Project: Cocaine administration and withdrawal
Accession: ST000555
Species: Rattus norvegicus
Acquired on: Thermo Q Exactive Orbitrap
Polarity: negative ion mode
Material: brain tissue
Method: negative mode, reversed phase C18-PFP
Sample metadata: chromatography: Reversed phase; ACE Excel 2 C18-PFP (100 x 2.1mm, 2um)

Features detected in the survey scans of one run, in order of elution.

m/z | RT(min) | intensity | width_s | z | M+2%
820.2 | 5.53 | 2.5e5 | 20 | - | -
559.6 | 5.53 | 6.7e4 | 5 | - | -
902.8 | 5.53 | 4.0e4 | 7 | 1 | -
832.1 | 5.54 | 2.4e6 | 16 | - | -
834.1 | 5.54 | 3.0e5 | 16 | - | -
508.5 | 5.54 | 1.1e5 | 6 | 1 | -
357.3 | 5.54 | 9.0e4 | 2 | 1 | 30
788.4 | 5.54 | 8.9e4 | 8 | - | -
671.5 | 5.54 | 8.3e4 | 7 | - | -
789.5 | 5.54 | 7.8e4 | 7 | - | -
818.2 | 5.54 | 1.9e6 | 28 | - | -
295.3 | 5.55 | 5.7e5 | 2 | 1 | 6
831.3 | 5.55 | 4.2e5 | 6 | - | -
500.3 | 5.55 | 8.6e4 | 2 | 1 | -
648.7 | 5.56 | 6.1e4 | 8 | 1 | -
873.6 | 5.56 | 6.0e4 | 11 | - | -
717.6 | 5.56 | 4.7e4 | 5 | - | -
394.3 | 5.56 | 3.8e4 | 2 | - | -
476.3 | 5.57 | 2.8e5 | 2 | 1 | -
632.6 | 5.57 | 4.3e4 | 8 | - | -
318.5 | 5.58 | 2.3e7 | 2 | 1 | 2
317.7 | 5.58 | 8.0e6 | 2 | - | -
634.9 | 5.58 | 7.4e4 | 2 | - | -
787.9 | 5.58 | 6.1e4 | 2 | - | -
637.4 | 5.58 | 1.1e6 | 2 | 1 | 8
316.7 | 5.58 | 7.9e5 | 2 | - | -
635.5 | 5.58 | 1.4e5 | 4 | - | -
364.3 | 5.58 | 7.2e4 | 2 | - | -
645.6 | 5.58 | 5.6e4 | 7 | - | -
351.3 | 5.58 | 4.3e4 | 3 | - | -
646.6 | 5.58 | 4.2e4 | 8 | - | -
363.3 | 5.58 | 4.1e4 | 2 | - | -
602.3 | 5.59 | 3.4e5 | 2 | 1 | 5
353.4 | 5.59 | 2.2e5 | 3 | 1 | -
601.6 | 5.59 | 1.0e5 | 3 | - | -
817.6 | 5.60 | 3.0e5 | 7 | - | -
615.9 | 5.60 | 6.2e4 | 3 | - | -
561.6 | 5.60 | 4.1e4 | 3 | - | -
283.3 | 5.60 | 3.2e7 | 2 | 1 | 2
566.9 | 5.60 | 2.4e6 | 2 | 1 | -
329.0 | 5.60 | 1.4e5 | 2 | - | -
835.1 | 5.60 | 8.5e4 | 8 | 1 | 18
615.0 | 5.60 | 8.3e4 | 2 | - | -
564.5 | 5.60 | 7.7e4 | 2 | - | -
403.3 | 5.60 | 7.7e4 | 2 | 1 | -
802.4 | 5.60 | 6.8e4 | 8 | - | -
793.4 | 5.60 | 6.0e4 | 3 | - | -
629.2 | 5.60 | 5.2e4 | 3 | 1 | -
730.1 | 5.60 | 4.2e4 | 1 | - | -
566.0 | 5.61 | 3.0e5 | 2 | - | -
395.4 | 5.61 | 3.9e4 | 3 | - | -
792.4 | 5.62 | 7.3e4 | 8 | - | -
759.6 | 5.62 | 6.7e4 | 45 | - | -
803.4 | 5.62 | 4.7e4 | 8 | - | -
742.5 | 5.64 | 4.7e4 | 15 | - | -
309.3 | 5.64 | 7.1e5 | 2 | 1 | 5
902.2 | 5.64 | 6.9e4 | 4 | - | -
363.2 | 5.64 | 6.0e4 | 2 | - | -
478.4 | 5.65 | 9.8e4 | 2 | 1 | -
345.3 | 5.67 | 3.3e5 | 43 | - | -
760.6 | 5.67 | 4.9e4 | 14 | - | -
452.4 | 5.67 | 4.8e4 | 2 | 1 | -
568.0 | 5.67 | 4.3e4 | 3 | 1 | -
297.3 | 5.68 | 1.3e5 | 2 | - | -
675.7 | 5.69 | 4.5e4 | 19 | - | -
478.4 | 5.72 | 6.1e5 | 2 | 1 | 5
297.4 | 5.72 | 1.5e5 | 2 | 1 | 25
517.5 | 5.75 | 4.2e4 | 19 | - | -
459.4 | 5.76 | 4.7e4 | 4 | 1 | 17
581.4 | 5.76 | 4.4e4 | 3 | 1 | 18
594.0 | 5.76 | 1.1e5 | 2 | 1 | -
580.1 | 5.76 | 5.6e4 | 3 | - | -
406.7 | 5.76 | 4.8e4 | 2 | - | -
389.2 | 5.77 | 3.6e5 | 2 | 1 | 5
301.2 | 5.77 | 1.4e5 | 2 | 1 | -
284.3 | 5.77 | 6.3e4 | 3 | - | -
315.2 | 5.77 | 4.7e4 | 3 | 1 | -
643.6 | 5.79 | 4.1e4 | 4 | 1 | -
817.6 | 5.79 | 1.6e5 | 4 | - | -
445.4 | 5.80 | 2.2e5 | 39 | - | -
929.8 | 5.80 | 4.1e4 | 2 | - | -
901.8 | 5.81 | 1.3e5 | 17 | 1 | 26
277.3 | 5.81 | 3.0e5 | 3 | 1 | -
365.2 | 5.81 | 8.6e4 | 3 | 1 | -
350.8 | 5.81 | 8.5e4 | 3 | - | -
259.3 | 5.81 | 7.7e4 | 3 | 1 | 5
394.5 | 5.81 | 7.0e4 | 3 | - | -
446.5 | 5.82 | 8.6e4 | 30 | 1 | -
564.6 | 5.84 | 5.0e4 | 16 | - | -
874.6 | 5.84 | 4.2e4 | 15 | - | -
356.9 | 5.86 | 5.6e4 | 3 | 1 | -
901.1 | 5.86 | 5.2e4 | 9 | - | -
283.3 | 5.87 | 2.3e5 | 4 | 1 | -
400.9 | 5.87 | 6.5e4 | 5 | 1 | -
311.4 | 5.87 | 9.1e5 | 2 | 1 | 3
904.3 | 5.87 | 4.1e4 | 9 | - | -
842.3 | 5.87 | 4.0e4 | 19 | - | -
253.2 | 5.89 | 2.0e5 | 3 | 1 | -
326.9 | 5.89 | 6.0e4 | 2 | 1 | -
952.7 | 5.91 | 4.1e4 | 13 | 1 | -
952.4 | 5.92 | 4.6e4 | 4 | - | -
415.2 | 5.92 | 5.7e4 | 2 | 1 | -
661.6 | 5.93 | 6.0e4 | 10 | - | -
480.4 | 5.94 | 4.6e5 | 3 | 1 | 8
367.4 | 5.94 | 3.5e5 | 3 | 1 | 6
868.2 | 5.95 | 4.8e5 | 24 | 1 | -
659.6 | 5.96 | 4.5e5 | 8 | 1 | -
303.3 | 5.96 | 3.1e5 | 2 | 1 | -
317.3 | 5.96 | 5.5e4 | 2 | 1 | -
409.1 | 5.96 | 5.3e4 | 3 | 1 | -
391.2 | 5.97 | 3.1e5 | 3 | 1 | 6
285.3 | 5.97 | 2.5e5 | 3 | 1 | 5
377.0 | 5.97 | 8.8e4 | 3 | 1 | -
420.8 | 5.97 | 7.5e4 | 3 | 1 | -
395.5 | 5.97 | 7.5e4 | 5 | - | -
965.2 | 5.98 | 2.0e5 | 4 | 1 | 7
429.0 | 5.98 | 4.7e4 | 4 | 1 | -
311.4 | 5.99 | 1.2e5 | 4 | 1 | -
384.9 | 5.99 | 4.1e4 | 3 | 1 | -
596.1 | 5.99 | 1.1e5 | 2 | 1 | -
582.0 | 5.99 | 9.6e4 | 2 | 1 | 11
882.1 | 6.00 | 3.5e5 | 17 | 1 | -
352.8 | 6.00 | 1.3e5 | 3 | 1 | -
595.4 | 6.00 | 4.1e4 | 3 | - | -
279.3 | 6.01 | 4.3e5 | 3 | 1 | -
396.8 | 6.01 | 1.6e5 | 3 | 1 | 10
832.4 | 6.01 | 1.2e5 | 11 | 1 | -
352.3 | 6.01 | 6.0e4 | 3 | - | -
979.8 | 6.01 | 5.1e4 | 5 | - | -
978.9 | 6.01 | 4.5e4 | 7 | - | -
870.2 | 6.02 | 8.9e4 | 21 | 1 | 14
782.2 | 6.03 | 6.6e4 | 4 | 1 | 16
951.8 | 6.05 | 7.0e4 | 20 | 1 | -
831.7 | 6.05 | 9.6e4 | 10 | - | -
807.5 | 6.05 | 7.9e4 | 4 | 1 | 27
881.3 | 6.06 | 1.1e5 | 5 | - | -
417.3 | 6.06 | 1.0e5 | 2 | 1 | -
740.5 | 6.07 | 5.8e4 | 10 | - | -
867.5 | 6.08 | 1.0e5 | 18 | - | -
833.1 | 6.08 | 6.7e4 | 7 | - | -
884.1 | 6.08 | 6.4e4 | 19 | - | -
533.5 | 6.10 | 5.4e4 | 4 | 1 | 29
409.4 | 6.13 | 1.5e5 | 4 | 1 | 9
857.4 | 6.13 | 5.1e4 | 10 | - | -
928.4 | 6.13 | 4.1e4 | 4 | - | -
936.2 | 6.14 | 5.5e4 | 4 | 1 | -
925.2 | 6.16 | 2.5e5 | 4 | 1 | -
843.6 | 6.18 | 8.1e4 | 4 | - | -
809.9 | 6.19 | 4.0e4 | 9 | - | -
863.7 | 6.20 | 1.2e5 | 5 | - | -
833.5 | 6.20 | 4.7e4 | 8 | - | -
844.2 | 6.22 | 6.2e5 | 7 | 1 | 14
858.1 | 6.22 | 2.8e5 | 10 | 1 | 16
821.6 | 6.22 | 1.1e5 | 4 | 1 | 23
864.6 | 6.22 | 3.9e4 | 6 | 1 | -
698.5 | 6.23 | 5.1e4 | 7 | - | -
927.9 | 6.24 | 1.2e5 | 5 | 1 | -
949.9 | 6.24 | 5.4e4 | 3 | - | -
950.8 | 6.24 | 5.3e4 | 4 | - | -
400.9 | 6.28 | 4.5e4 | 4 | 1 | -
